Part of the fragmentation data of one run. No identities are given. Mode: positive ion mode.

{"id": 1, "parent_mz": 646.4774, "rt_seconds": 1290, "ms2": [[100.070, 58], [309.223, 75], [316.112, 62], [331.222, 57], [335.221, 92], [391.309, 75], [397.323, 104], [413.166, 55], [415.256, 60], [435.184, 51], [454.333, 168], [455.315, 121], [472.340, 75], [473.351, 60], [484.261, 61], [485.348, 53], [494.325, 53], [504.352, 88], [505.352, 69], [510.204, 54], [512.324, 175], [527.380, 199], [528.356, 107], [600.281, 126], [609.430, 55], [610.434, 75], [614.287, 53], [626.424, 64], [627.406, 180], [628.399, 117], [629.442, 720], [630.450, 271], [631.462, 100], [643.422, 57], [644.324, 113], [646.481, 999]]}

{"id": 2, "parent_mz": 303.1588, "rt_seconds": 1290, "ms2": [[103.061, 115], [105.066, 276], [107.075, 104], [109.065, 44], [112.944, 71], [118.090, 87], [120.078, 68], [130.068, 120], [176.150, 90], [242.144, 104], [262.089, 74], [267.195, 82], [268.174, 120], [270.132, 117], [275.101, 65], [284.146, 96], [287.208, 74], [290.095, 79], [301.181, 112], [303.158, 999]]}

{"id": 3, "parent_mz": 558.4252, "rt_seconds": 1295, "ms2": [[91.057, 74], [109.098, 73], [271.122, 79], [284.262, 82], [315.138, 102], [317.210, 139], [327.192, 77], [341.246, 73], [349.200, 73], [351.202, 105], [353.260, 87], [369.247, 86], [371.233, 96], [385.277, 96], [387.264, 90], [397.218, 86], [405.276, 81], [413.115, 77], [415.259, 228], [421.350, 96], [422.307, 86], [423.254, 143], [453.345, 86], [461.297, 72], [464.265, 82], [479.330, 88], [503.342, 73], [520.330, 134], [521.337, 244], [540.318, 124], [541.396, 999], [542.391, 251], [543.384, 72], [556.250, 79], [556.439, 91], [558.417, 709]]}

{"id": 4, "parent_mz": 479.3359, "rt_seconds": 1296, "ms2": [[97.057, 41], [119.083, 84], [131.080, 47], [145.099, 52], [277.208, 58], [289.227, 39], [293.194, 51], [295.264, 40], [311.223, 46], [315.232, 56], [317.162, 62], [323.231, 48], [345.152, 43], [351.230, 94], [353.243, 550], [354.252, 187], [358.220, 49], [371.258, 999], [372.264, 139], [381.200, 41], [383.248, 185], [384.244, 64], [391.185, 38], [409.308, 72], [414.307, 92], [415.264, 74], [423.242, 45], [424.258, 100], [442.297, 38], [443.338, 68], [445.065, 40], [461.346, 68], [463.203, 57], [464.252, 43], [477.202, 79], [477.331, 68]]}

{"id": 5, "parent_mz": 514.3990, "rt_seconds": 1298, "ms2": [[91.045, 82], [93.063, 154], [105.075, 141], [133.081, 139], [253.151, 82], [283.169, 130], [290.283, 99], [292.116, 84], [297.120, 99], [303.242, 84], [327.199, 276], [335.309, 84], [342.092, 90], [353.972, 105], [355.255, 177], [357.190, 120], [368.150, 93], [371.225, 570], [373.267, 276], [377.182, 128], [379.263, 109], [380.167, 95], [398.316, 101], [453.352, 172], [469.247, 93], [476.234, 90], [481.265, 99], [484.223, 99], [495.327, 145], [496.277, 124], [497.367, 999], [498.364, 240], [499.356, 133], [511.292, 198], [512.311, 257], [514.399, 217]]}

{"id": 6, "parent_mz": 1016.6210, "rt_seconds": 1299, "ms2": [[194.142, 33], [296.295, 32], [314.080, 41], [315.147, 30], [327.131, 28], [337.128, 32], [341.136, 28], [344.157, 28], [351.192, 33], [409.131, 28], [414.102, 40], [422.324, 41], [428.271, 28], [432.134, 33], [465.148, 35], [469.262, 30], [485.312, 33], [495.312, 31], [511.245, 31], [515.314, 34], [522.353, 45], [523.131, 30], [528.350, 28], [537.254, 31], [543.321, 46], [546.135, 36], [583.461, 31], [591.069, 28], [600.378, 32], [667.424, 43], [705.425, 28], [879.519, 32], [998.621, 32], [1000.391, 32], [1000.587, 33], [1016.613, 999]]}

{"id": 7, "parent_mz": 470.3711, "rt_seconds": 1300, "ms2": [[105.070, 269], [109.065, 67], [121.135, 72], [123.122, 72], [133.078, 140], [207.157, 72], [255.138, 86], [260.137, 72], [278.052, 82], [279.229, 94], [283.172, 158], [297.254, 98], [301.285, 66], [307.187, 67], [322.150, 66], [327.208, 353], [328.207, 74], [333.190, 128], [335.217, 84], [337.120, 98], [339.171, 69], [355.184, 133], [360.095, 69], [375.236, 177], [385.142, 67], [393.230, 66], [399.203, 89], [407.185, 87], [407.314, 106], [408.263, 96], [409.305, 67], [437.253, 89], [439.194, 69], [453.340, 999], [454.341, 303], [468.285, 124]]}

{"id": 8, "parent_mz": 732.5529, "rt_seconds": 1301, "ms2": [[291.226, 76], [302.145, 35], [304.113, 30], [309.222, 54], [325.176, 30], [333.204, 57], [349.263, 99], [350.378, 30], [351.186, 43], [358.125, 42], [359.156, 31], [365.113, 32], [367.263, 35], [367.948, 32], [372.177, 35], [377.268, 34], [379.200, 30], [398.127, 32], [407.287, 74], [423.246, 78], [425.262, 31], [439.301, 30], [457.247, 34], [463.156, 32], [464.193, 32], [465.345, 71], [539.212, 39], [541.413, 35], [595.363, 37], [621.916, 31], [657.463, 44], [671.420, 40], [715.520, 216], [716.516, 112], [717.489, 30], [732.548, 999]]}

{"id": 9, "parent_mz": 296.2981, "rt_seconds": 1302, "ms2": [[91.049, 250], [98.068, 144], [105.035, 133], [107.082, 280], [109.104, 339], [111.117, 120], [119.086, 144], [121.104, 127], [123.063, 147], [165.088, 99], [249.216, 175], [259.206, 171], [264.167, 137], [264.737, 44], [269.280, 116], [274.019, 110], [275.818, 21], [277.214, 999], [278.045, 34], [278.140, 27], [278.691, 68], [279.350, 82], [280.253, 110], [285.069, 41], [294.220, 127]]}

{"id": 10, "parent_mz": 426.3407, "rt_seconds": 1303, "ms2": [[103.054, 99], [105.074, 463], [107.079, 150], [109.097, 102], [128.054, 127], [133.094, 234], [272.100, 97], [275.189, 135], [283.169, 788], [291.227, 114], [301.128, 92], [303.237, 104], [315.204, 107], [318.118, 104], [326.057, 122], [329.137, 104], [335.243, 107], [341.207, 99], [348.179, 94], [354.252, 208], [355.252, 430], [356.264, 168], [356.726, 135], [365.278, 313], [372.255, 153], [381.112, 122], [389.248, 122], [391.261, 198], [393.296, 92], [400.143, 94], [407.251, 102], [408.173, 135], [409.320, 999], [410.361, 155], [411.317, 180], [424.295, 272]]}

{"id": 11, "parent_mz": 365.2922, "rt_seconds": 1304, "ms2": [[103.046, 476], [105.062, 557], [107.042, 224], [115.068, 285], [118.058, 197], [134.092, 285], [155.099, 217], [249.091, 272], [254.175, 279], [256.217, 231], [273.168, 272], [277.110, 258], [281.123, 319], [283.185, 306], [284.048, 387], [292.154, 279], [294.217, 319], [296.234, 279], [303.264, 279], [305.162, 360], [307.131, 217], [308.249, 299], [309.148, 184], [310.945, 306], [313.183, 197], [319.324, 224], [322.226, 245], [331.232, 279], [333.094, 224], [337.214, 217], [345.256, 265], [346.134, 319], [347.114, 184], [348.132, 204], [349.268, 999], [363.226, 625]]}

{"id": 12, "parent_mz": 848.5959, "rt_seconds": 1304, "ms2": [[101.057, 280], [115.073, 354], [121.055, 251], [258.091, 274], [280.258, 234], [285.243, 308], [292.154, 240], [298.123, 217], [299.258, 999], [300.289, 320], [327.198, 263], [333.167, 217], [357.081, 320], [373.303, 303], [389.730, 274], [403.150, 234], [410.231, 337], [414.929, 228], [430.231, 371], [445.144, 234], [501.280, 303], [521.253, 223], [529.320, 280], [531.223, 360], [534.235, 234], [560.105, 285], [571.251, 274], [594.347, 234], [604.273, 228], [616.260, 240], [638.071, 274], [646.347, 240], [660.501, 320], [674.165, 228], [753.467, 377], [757.830, 217]]}

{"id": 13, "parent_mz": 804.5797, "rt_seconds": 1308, "ms2": [[258.122, 266], [283.171, 239], [316.257, 239], [349.271, 411], [350.229, 300], [351.191, 239], [353.224, 266], [354.163, 333], [356.235, 239], [358.119, 228], [365.188, 328], [374.203, 222], [395.137, 272], [396.679, 266], [413.044, 266], [419.170, 228], [423.194, 266], [431.164, 222], [437.977, 266], [453.332, 300], [456.267, 272], [458.336, 261], [464.151, 266], [467.303, 294], [469.290, 228], [483.198, 344], [483.480, 228], [500.240, 239], [505.122, 266], [542.221, 377], [565.201, 283], [634.310, 305], [668.181, 233], [688.359, 261], [715.013, 283], [804.575, 999]]}

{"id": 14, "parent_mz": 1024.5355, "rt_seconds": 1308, "ms2": [[111.045, 212], [294.025, 100], [365.095, 102], [373.180, 554], [374.189, 191], [377.113, 81], [395.164, 293], [401.111, 110], [413.216, 250], [414.237, 144], [431.228, 410], [440.090, 140], [453.201, 152], [466.563, 96], [491.290, 92], [505.368, 160], [519.052, 98], [543.283, 94], [559.273, 527], [560.289, 148], [581.260, 114], [599.269, 223], [600.315, 127], [628.227, 83], [639.301, 102], [656.370, 89], [694.828, 81], [740.553, 81], [746.391, 117], [785.329, 152], [825.403, 104], [931.460, 85], [932.494, 133], [989.518, 281], [990.482, 146], [1024.525, 999]]}

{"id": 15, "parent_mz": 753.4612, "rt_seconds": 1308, "ms2": [[264.131, 541], [276.190, 437], [288.161, 458], [316.133, 895], [317.223, 479], [344.135, 489], [350.206, 500], [352.120, 708], [375.173, 500], [380.204, 458], [389.275, 593], [403.238, 593], [419.323, 999], [421.333, 520], [424.212, 552], [425.308, 448], [435.087, 468], [449.182, 677], [456.304, 458], [468.142, 448], [475.329, 853], [479.328, 624], [482.292, 864], [485.333, 718], [487.236, 583], [501.316, 635], [522.073, 458], [546.421, 458], [547.555, 562], [567.275, 448], [649.374, 458], [677.323, 489], [698.274, 458], [706.409, 635], [735.371, 520], [751.433, 791]]}

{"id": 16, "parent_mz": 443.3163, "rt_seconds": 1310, "ms2": [[103.059, 315], [118.076, 346], [258.924, 300], [269.087, 430], [273.178, 346], [281.135, 338], [287.122, 346], [289.172, 500], [296.137, 384], [297.219, 353], [313.192, 315], [316.165, 315], [317.038, 292], [323.030, 384], [325.196, 330], [337.118, 292], [341.200, 315], [343.242, 292], [344.138, 492], [353.257, 999], [371.202, 323], [380.297, 330], [381.338, 353], [388.286, 515], [394.111, 300], [399.231, 315], [409.291, 784], [419.199, 315], [424.369, 307], [425.044, 338], [426.260, 384], [427.205, 323], [427.349, 330], [441.039, 722], [441.224, 330], [441.413, 592]]}

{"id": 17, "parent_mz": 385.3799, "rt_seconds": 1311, "ms2": [[91.049, 10], [96.038, 14], [103.134, 12], [105.061, 16], [109.098, 17], [113.057, 12], [265.147, 13], [272.128, 28], [286.175, 14], [294.243, 12], [308.981, 16], [309.215, 19], [321.071, 10], [323.187, 16], [323.929, 10], [324.326, 999], [325.328, 227], [328.185, 37], [328.312, 10], [332.103, 16], [333.234, 21], [339.106, 11], [341.235, 13], [347.115, 15], [349.240, 12], [367.289, 13], [368.387, 11], [370.259, 17], [383.334, 11]]}

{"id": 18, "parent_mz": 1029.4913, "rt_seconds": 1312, "ms2": [[281.229, 47], [365.204, 57], [408.159, 58], [413.188, 154], [453.214, 136], [455.222, 57], [502.306, 87], [505.289, 50], [524.331, 46], [528.254, 55], [531.359, 51], [550.198, 46], [551.255, 49], [551.383, 70], [552.056, 57], [552.385, 90], [553.210, 61], [554.380, 46], [582.255, 62], [583.009, 48], [599.281, 193], [600.281, 93], [623.360, 46], [635.781, 50], [639.302, 185], [663.283, 52], [734.328, 46], [785.355, 176], [786.325, 64], [787.360, 51], [825.375, 199], [827.378, 73], [828.597, 45], [866.408, 49], [1014.257, 55], [1029.487, 999]]}

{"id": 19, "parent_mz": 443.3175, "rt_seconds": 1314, "ms2": [[95.084, 494], [105.068, 752], [107.091, 629], [113.084, 460], [130.039, 539], [191.098, 426], [249.166, 471], [267.127, 595], [277.145, 471], [279.114, 438], [285.193, 471], [296.216, 460], [313.060, 606], [315.151, 663], [320.199, 539], [324.111, 438], [325.081, 584], [330.291, 438], [335.227, 752], [339.254, 438], [341.319, 663], [345.240, 932], [350.301, 494], [353.246, 977], [354.255, 999], [354.393, 438], [364.251, 449], [367.188, 550], [371.247, 954], [389.145, 483], [407.337, 550], [414.187, 438], [426.220, 539], [428.182, 539], [441.199, 932], [441.405, 887]]}

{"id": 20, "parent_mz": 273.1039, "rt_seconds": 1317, "ms2": [[91.048, 36], [103.052, 33], [105.029, 26], [105.078, 21], [107.055, 26], [111.112, 36], [113.034, 20], [114.034, 31], [123.116, 20], [125.089, 26], [130.152, 28], [133.100, 21], [140.051, 387], [141.074, 21], [142.993, 14], [167.075, 65], [180.997, 14], [251.116, 9], [253.887, 12], [256.261, 26], [271.175, 21], [273.100, 999]]}

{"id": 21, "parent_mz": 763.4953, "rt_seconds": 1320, "ms2": [[107.083, 77], [294.148, 85], [298.106, 84], [303.185, 69], [312.057, 69], [313.228, 90], [316.128, 103], [317.151, 93], [327.928, 104], [333.179, 104], [338.098, 69], [349.228, 82], [371.257, 69], [381.425, 92], [393.240, 999], [394.238, 303], [395.382, 110], [412.254, 99], [424.281, 95], [434.261, 567], [435.264, 76], [441.280, 145], [444.179, 96], [450.113, 73], [450.204, 71], [451.213, 122], [456.202, 79], [525.328, 85], [565.333, 92], [584.257, 77], [627.176, 73], [650.301, 69], [660.359, 68], [760.550, 320], [761.266, 71], [761.564, 275]]}

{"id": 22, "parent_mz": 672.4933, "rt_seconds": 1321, "ms2": [[95.081, 84], [101.063, 177], [105.070, 95], [270.025, 99], [288.106, 79], [289.220, 127], [305.196, 68], [305.668, 96], [308.131, 90], [322.042, 71], [323.204, 113], [330.194, 70], [347.258, 107], [351.202, 147], [363.204, 76], [365.243, 130], [371.264, 130], [415.266, 129], [426.180, 81], [432.284, 76], [443.293, 109], [463.300, 81], [491.147, 99], [496.159, 76], [500.182, 74], [591.271, 70], [591.404, 79], [598.274, 90], [599.390, 71], [636.252, 73], [639.389, 90], [654.215, 76], [655.452, 178], [669.448, 74], [670.458, 101], [672.486, 999]]}

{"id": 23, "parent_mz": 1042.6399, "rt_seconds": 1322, "ms2": [[595.377, 13], [596.386, 6], [1042.631, 999]]}

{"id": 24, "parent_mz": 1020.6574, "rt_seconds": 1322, "ms2": [[298.210, 285], [299.208, 92], [304.197, 114], [310.204, 54], [332.198, 283], [333.203, 46], [366.272, 49], [374.242, 90], [375.240, 64], [383.297, 42], [403.240, 79], [411.293, 100], [417.279, 91], [445.277, 320], [446.281, 132], [447.292, 49], [479.267, 251], [480.271, 90], [516.316, 273], [517.313, 86], [530.368, 60], [558.368, 113], [559.364, 42], [564.356, 44], [592.345, 155], [593.352, 82], [629.398, 173], [663.389, 66], [776.476, 49], [889.553, 54], [1002.637, 999], [1002.901, 54], [1003.638, 974], [1003.966, 60], [1004.646, 228], [1020.645, 711]]}

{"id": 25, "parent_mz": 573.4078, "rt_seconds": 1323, "ms2": [[86.092, 18], [91.050, 13], [95.075, 8], [102.090, 9], [105.070, 17], [107.082, 10], [109.109, 10], [120.070, 9], [121.091, 15], [130.068, 10], [143.083, 11], [183.114, 9], [201.152, 8], [242.050, 10], [302.196, 9], [317.188, 8], [333.101, 9], [335.240, 20], [351.191, 15], [355.240, 13], [357.248, 8], [388.211, 9], [401.204, 9], [406.275, 13], [438.335, 16], [455.362, 26], [480.408, 9], [487.255, 9], [499.393, 20], [503.332, 11], [517.431, 9], [531.356, 9], [539.331, 10], [555.397, 28], [556.399, 12], [573.403, 999]]}

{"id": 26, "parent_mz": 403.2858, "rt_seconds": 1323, "ms2": [[93.063, 92], [96.082, 64], [97.062, 444], [105.064, 92], [109.068, 122], [111.077, 66], [114.058, 62], [120.047, 79], [121.098, 57], [130.051, 86], [133.136, 144], [145.097, 65], [199.102, 69], [266.148, 55], [270.081, 54], [274.140, 54], [279.197, 61], [288.094, 131], [289.245, 86], [314.211, 64], [325.252, 103], [327.243, 59], [335.236, 180], [338.036, 59], [341.122, 55], [341.209, 89], [342.293, 76], [353.254, 109], [354.273, 129], [359.165, 58], [366.225, 72], [367.265, 143], [381.310, 59], [385.282, 317], [401.211, 119], [403.282, 999]]}

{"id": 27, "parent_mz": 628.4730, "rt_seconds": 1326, "ms2": [[91.049, 805], [99.075, 481], [115.115, 472], [118.084, 870], [122.086, 444], [266.066, 435], [281.219, 435], [302.101, 472], [303.262, 453], [317.261, 722], [333.186, 407], [340.098, 426], [351.166, 416], [356.261, 453], [361.287, 536], [367.179, 453], [371.239, 490], [375.264, 407], [381.200, 463], [385.245, 463], [389.157, 657], [447.161, 500], [450.324, 416], [454.349, 639], [455.330, 426], [479.187, 453], [484.191, 435], [489.210, 509], [498.088, 500], [503.237, 426], [509.389, 435], [545.391, 777], [591.374, 620], [612.416, 500], [626.456, 999], [626.698, 536]]}

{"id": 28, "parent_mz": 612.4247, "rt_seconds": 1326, "ms2": [[100.076, 700], [109.023, 540], [112.045, 480], [133.091, 530], [264.254, 480], [281.094, 480], [291.116, 630], [297.154, 580], [300.201, 530], [309.178, 580], [329.165, 859], [344.238, 700], [345.270, 690], [355.265, 480], [367.205, 510], [370.235, 610], [371.247, 999], [388.251, 979], [402.288, 490], [407.316, 560], [414.310, 639], [415.240, 610], [416.192, 630], [430.290, 650], [432.297, 500], [442.274, 779], [458.249, 610], [459.275, 889], [463.197, 519], [483.275, 510], [547.346, 610], [579.333, 619], [592.253, 510], [596.316, 830], [610.223, 800], [610.355, 999]]}

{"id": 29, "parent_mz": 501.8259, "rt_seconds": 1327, "ms2": [[91.048, 412], [108.089, 372], [134.013, 402], [143.064, 363], [190.157, 392], [261.055, 402], [277.210, 470], [285.121, 578], [289.180, 441], [289.243, 363], [315.187, 470], [326.119, 539], [329.151, 451], [338.248, 421], [341.098, 372], [342.131, 441], [348.114, 451], [353.238, 412], [361.229, 392], [366.082, 382], [367.080, 558], [369.263, 931], [371.661, 451], [372.126, 372], [389.104, 412], [403.266, 392], [413.290, 754], [415.197, 412], [417.221, 911], [451.328, 392], [466.265, 676], [468.306, 412], [469.303, 558], [490.135, 490], [499.289, 412], [500.229, 999]]}

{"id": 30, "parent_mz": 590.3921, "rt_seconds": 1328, "ms2": [[105.072, 104], [111.042, 268], [129.052, 195], [277.092, 141], [279.151, 162], [290.160, 102], [309.209, 135], [320.165, 199], [332.108, 125], [345.202, 100], [347.116, 102], [355.263, 999], [356.264, 872], [364.112, 102], [365.237, 102], [371.223, 209], [373.272, 346], [374.263, 131], [379.913, 119], [414.272, 156], [415.257, 154], [430.282, 233], [441.334, 135], [490.921, 147], [491.317, 145], [496.477, 137], [518.314, 106], [533.297, 119], [537.410, 125], [543.336, 127], [572.318, 195], [573.295, 590], [574.289, 326], [575.293, 176], [575.400, 160], [588.324, 108]]}

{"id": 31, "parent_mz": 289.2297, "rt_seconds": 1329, "ms2": [[91.046, 9], [107.017, 27], [114.025, 37], [116.041, 30], [121.098, 21], [145.026, 16], [147.120, 23], [161.106, 15], [259.142, 12], [260.130, 28], [263.130, 10], [271.249, 26], [272.181, 19], [272.845, 16], [273.130, 25], [284.857, 20], [287.043, 11], [287.211, 262], [287.687, 8], [289.229, 999]]}

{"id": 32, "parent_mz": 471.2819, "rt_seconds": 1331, "ms2": [[93.062, 41], [109.090, 44], [121.066, 49], [125.109, 52], [169.100, 45], [264.095, 46], [270.101, 51], [275.185, 39], [289.236, 97], [290.226, 57], [311.223, 53], [325.161, 45], [331.142, 47], [335.223, 68], [345.088, 41], [350.226, 58], [352.196, 52], [363.217, 57], [381.297, 41], [391.170, 39], [395.337, 67], [406.199, 42], [407.313, 48], [410.305, 999], [411.311, 370], [412.321, 68], [413.341, 44], [418.297, 48], [419.271, 39], [421.304, 53], [436.352, 40], [439.221, 62], [452.273, 52], [453.273, 50], [455.326, 39], [469.258, 131]]}

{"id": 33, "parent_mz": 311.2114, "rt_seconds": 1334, "ms2": [[91.054, 87], [95.085, 151], [96.046, 169], [107.076, 368], [109.103, 329], [111.033, 138], [119.081, 320], [121.099, 130], [123.078, 156], [124.136, 99], [124.844, 69], [125.095, 134], [135.090, 450], [154.108, 164], [251.105, 134], [255.739, 61], [259.198, 164], [267.085, 69], [269.056, 125], [271.137, 151], [273.223, 108], [275.206, 402], [276.218, 143], [277.213, 999], [278.212, 143], [279.087, 130], [293.213, 307], [294.737, 65], [295.217, 497], [309.174, 407], [309.316, 138], [311.209, 995]]}

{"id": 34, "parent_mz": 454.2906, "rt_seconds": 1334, "ms2": [[98.019, 166], [105.068, 806], [109.100, 149], [126.085, 146], [273.175, 166], [278.132, 219], [282.293, 169], [283.293, 189], [287.056, 136], [289.223, 149], [303.065, 163], [311.205, 149], [313.267, 999], [317.227, 229], [319.200, 143], [327.168, 143], [330.249, 136], [332.146, 226], [353.117, 179], [371.888, 143], [373.289, 143], [381.308, 342], [381.450, 143], [382.154, 196], [382.299, 166], [399.138, 139], [399.302, 783], [400.012, 163], [401.374, 209], [403.322, 143], [407.188, 139], [417.304, 252], [434.303, 149], [435.302, 219], [452.270, 285], [452.391, 173]]}

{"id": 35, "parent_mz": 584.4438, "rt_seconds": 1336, "ms2": [[150.122, 606], [245.093, 516], [261.151, 640], [265.079, 516], [276.031, 954], [278.153, 572], [281.217, 550], [289.218, 999], [303.136, 595], [307.199, 505], [316.190, 628], [318.144, 561], [337.189, 561], [341.078, 561], [375.303, 876], [377.216, 528], [378.139, 584], [403.158, 528], [409.238, 550], [410.313, 550], [412.272, 528], [425.222, 572], [441.211, 628], [448.306, 628], [451.206, 528], [469.326, 539], [493.269, 606], [494.299, 528], [532.263, 550], [550.271, 572], [567.270, 965], [567.367, 730], [568.239, 920], [568.390, 696], [568.533, 898], [582.304, 842]]}

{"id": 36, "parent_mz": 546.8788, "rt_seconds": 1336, "ms2": [[285.195, 478], [286.976, 418], [287.149, 478], [289.209, 880], [290.223, 649], [299.118, 453], [316.191, 444], [327.198, 521], [337.256, 675], [339.199, 666], [351.214, 427], [354.132, 453], [354.235, 418], [355.260, 871], [358.386, 487], [365.214, 529], [369.141, 444], [371.238, 658], [387.305, 436], [389.127, 427], [392.209, 427], [415.256, 999], [416.248, 632], [417.276, 564], [432.317, 521], [459.276, 453], [467.351, 581], [472.238, 427], [478.349, 504], [487.290, 529], [491.277, 418], [503.090, 487], [511.414, 418], [531.281, 828], [544.447, 521], [545.304, 965]]}

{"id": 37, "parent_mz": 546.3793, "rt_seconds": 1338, "ms2": [[147.054, 524], [253.167, 393], [254.230, 377], [260.034, 377], [261.075, 385], [276.087, 360], [290.991, 442], [299.103, 393], [300.223, 368], [322.188, 483], [324.123, 549], [327.200, 844], [337.230, 606], [339.127, 434], [343.189, 393], [344.211, 688], [345.225, 368], [351.212, 426], [353.242, 385], [363.165, 426], [364.285, 385], [371.151, 508], [373.275, 762], [378.307, 426], [395.120, 377], [413.253, 442], [415.265, 876], [416.264, 417], [420.254, 385], [453.142, 360], [460.334, 409], [472.213, 368], [476.291, 360], [495.338, 565], [530.360, 663], [544.252, 999]]}

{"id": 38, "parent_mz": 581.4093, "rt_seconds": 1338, "ms2": [[107.086, 379], [278.212, 612], [280.303, 395], [281.254, 387], [301.140, 379], [313.273, 689], [314.088, 372], [335.215, 712], [339.262, 426], [347.134, 411], [351.169, 356], [358.175, 372], [359.253, 403], [364.188, 372], [371.154, 689], [372.148, 379], [373.194, 364], [409.295, 457], [412.286, 712], [413.197, 372], [429.297, 542], [430.291, 689], [437.155, 442], [444.284, 465], [530.302, 379], [532.394, 519], [536.202, 387], [545.383, 379], [547.330, 449], [548.337, 930], [562.332, 387], [562.721, 426], [565.368, 658], [566.154, 488], [567.388, 426], [579.355, 999]]}

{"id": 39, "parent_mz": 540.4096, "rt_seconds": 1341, "ms2": [[91.053, 491], [95.081, 399], [96.063, 399], [99.074, 408], [105.064, 424], [115.073, 999], [130.043, 458], [143.087, 474], [167.994, 441], [176.097, 391], [259.147, 383], [280.137, 416], [289.155, 408], [291.217, 957], [292.063, 408], [293.069, 424], [300.715, 533], [324.117, 383], [330.198, 716], [331.216, 408], [353.260, 832], [354.254, 483], [356.237, 566], [367.281, 474], [369.237, 491], [371.256, 500], [409.343, 608], [446.414, 408], [455.313, 500], [467.281, 408], [478.310, 508], [482.210, 574], [523.364, 591], [524.373, 591], [525.264, 449], [538.297, 757]]}

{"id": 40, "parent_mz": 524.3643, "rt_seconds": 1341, "ms2": [[96.036, 85], [105.074, 167], [147.111, 93], [267.181, 87], [271.100, 93], [272.087, 87], [273.217, 116], [315.193, 87], [318.074, 85], [321.252, 105], [322.223, 109], [324.100, 89], [327.205, 242], [333.195, 165], [336.206, 85], [371.223, 142], [382.166, 107], [384.066, 95], [385.223, 122], [388.256, 126], [397.263, 105], [414.314, 87], [415.256, 266], [420.217, 85], [441.208, 124], [459.282, 120], [459.426, 99], [476.301, 175], [484.210, 116], [487.352, 132], [489.201, 87], [491.297, 175], [504.323, 87], [508.289, 120], [522.200, 206], [522.357, 999]]}

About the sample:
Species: Streptomyces
Instrument: micrOTOF-Q II
Preparation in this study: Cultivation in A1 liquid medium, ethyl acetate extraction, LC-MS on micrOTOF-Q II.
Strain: BRB-033
Method: micrOTOF-Q II
Material: bacterial culture extract
Medium: A1 liquid medium
Extract: ethyl acetate
Study: Marine Bacteria from Sao / Brazil
